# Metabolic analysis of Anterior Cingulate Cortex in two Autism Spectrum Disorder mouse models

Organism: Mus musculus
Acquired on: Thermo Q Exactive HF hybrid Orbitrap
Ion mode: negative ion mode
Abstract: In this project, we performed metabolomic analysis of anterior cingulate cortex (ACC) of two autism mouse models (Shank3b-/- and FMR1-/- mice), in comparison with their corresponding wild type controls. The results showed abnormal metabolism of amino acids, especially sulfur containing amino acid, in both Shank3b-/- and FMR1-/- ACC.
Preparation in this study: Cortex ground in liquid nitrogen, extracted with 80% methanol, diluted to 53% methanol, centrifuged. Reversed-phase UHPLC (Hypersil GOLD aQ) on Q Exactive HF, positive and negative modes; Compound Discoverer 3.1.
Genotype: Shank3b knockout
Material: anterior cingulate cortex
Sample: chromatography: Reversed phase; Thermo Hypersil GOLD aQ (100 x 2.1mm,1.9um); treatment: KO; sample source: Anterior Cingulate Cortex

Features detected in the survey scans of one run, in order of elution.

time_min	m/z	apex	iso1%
13.43	222.023	2.6e5	-
13.44	301.218	5.9e5	24
13.44	381.237	1.1e5	-
13.46	367.163	2.0e5	-
13.46	305.180	1.0e5	-
13.47	115.943	2.9e5	-
13.47	391.287	2.3e5	-
13.47	116.951	1.6e5	-
13.47	457.320	1.2e5	-
13.48	271.229	9.2e5	19
13.48	293.180	1.9e5	-
13.48	325.149	1.9e5	-
13.48	116.931	1.6e5	-
13.49	291.164	4.4e5	-
13.49	230.156	1.1e5	-
13.50	361.206	1.6e5	-
13.51	349.057	1.6e5	-
13.51	363.186	1.2e5	-
13.52	429.277	2.9e5	27
13.52	167.108	1.1e5	-
13.53	288.035	3.0e5	-
13.54	357.276	2.1e5	-
13.54	381.342	1.8e5	-
13.54	309.175	1.9e5	-
13.54	223.207	1.4e5	-
13.54	247.171	1.2e5	-
13.54	359.224	1.1e5	-
13.55	223.171	5.8e5	19
13.55	116.932	1.4e5	-
13.55	341.251	1.1e5	-
13.56	257.213	3.0e5	15
13.56	129.021	1.3e5	-
13.57	435.170	1.3e5	-
13.57	396.186	1.2e5	-
13.58	283.229	8.7e5	23
13.58	301.218	8.1e5	23
13.58	363.236	6.5e5	23
13.58	419.154	4.2e5	36
13.58	401.232	2.5e5	-
13.58	494.290	2.4e5	-
13.58	348.276	2.0e5	-
13.58	362.239	1.6e5	-
13.58	436.168	1.5e5	-
13.58	440.194	1.2e5	-
13.58	641.429	1.0e5	-
13.58	447.255	1.0e5	-
13.59	176.020	2.3e5	-
13.59	496.112	1.9e5	51
13.59	315.197	1.2e5	-
13.60	317.213	7.0e5	23
13.60	296.260	5.8e5	-
13.61	267.197	7.0e5	20
13.61	135.895	3.0e5	-
13.61	596.359	1.0e5	-
13.63	221.155	3.9e5	-
13.63	115.923	3.7e5	-
13.63	287.224	2.7e5	-
13.63	177.017	2.3e5	-
13.64	130.018	5.2e5	-
13.64	223.019	2.4e5	-
13.64	239.034	1.4e5	-
13.65	321.244	4.7e5	-
13.65	471.336	3.0e5	36
13.65	204.031	3.0e5	-
13.65	363.080	2.8e5	-
13.65	299.096	1.7e5	-
13.65	347.152	1.5e5	-
13.65	394.020	1.3e5	-
13.66	521.371	8.7e5	41
13.66	211.171	6.2e5	16
13.66	281.174	4.3e5	-
13.66	235.171	3.2e5	-
13.66	299.224	3.0e5	26
13.66	376.131	3.0e5	-
13.66	310.240	2.5e5	-
13.66	197.023	2.3e5	-
13.66	375.133	2.3e5	-
13.66	309.154	2.3e5	-
13.66	309.038	1.7e5	-
13.66	305.196	1.6e5	-
13.66	116.906	1.5e5	-
13.66	261.188	1.3e5	-
13.66	286.043	1.2e5	-
13.67	115.898	2.8e5	-
13.67	820.863	2.2e5	-
13.67	132.901	1.3e5	-
13.67	395.085	1.0e5	-
13.68	237.187	4.4e5	-
13.68	162.044	3.5e5	-
13.68	393.179	2.8e5	-
13.68	293.213	2.6e5	-
13.68	455.304	1.5e5	-
13.68	264.198	1.3e5	-
13.68	742.437	1.1e5	-
13.69	341.251	1.0e5	-
13.70	255.197	7.7e5	16
13.70	354.266	6.8e5	27
13.70	311.224	6.4e5	17
13.70	619.445	9.9e4	-
13.70	397.170	9.8e4	-
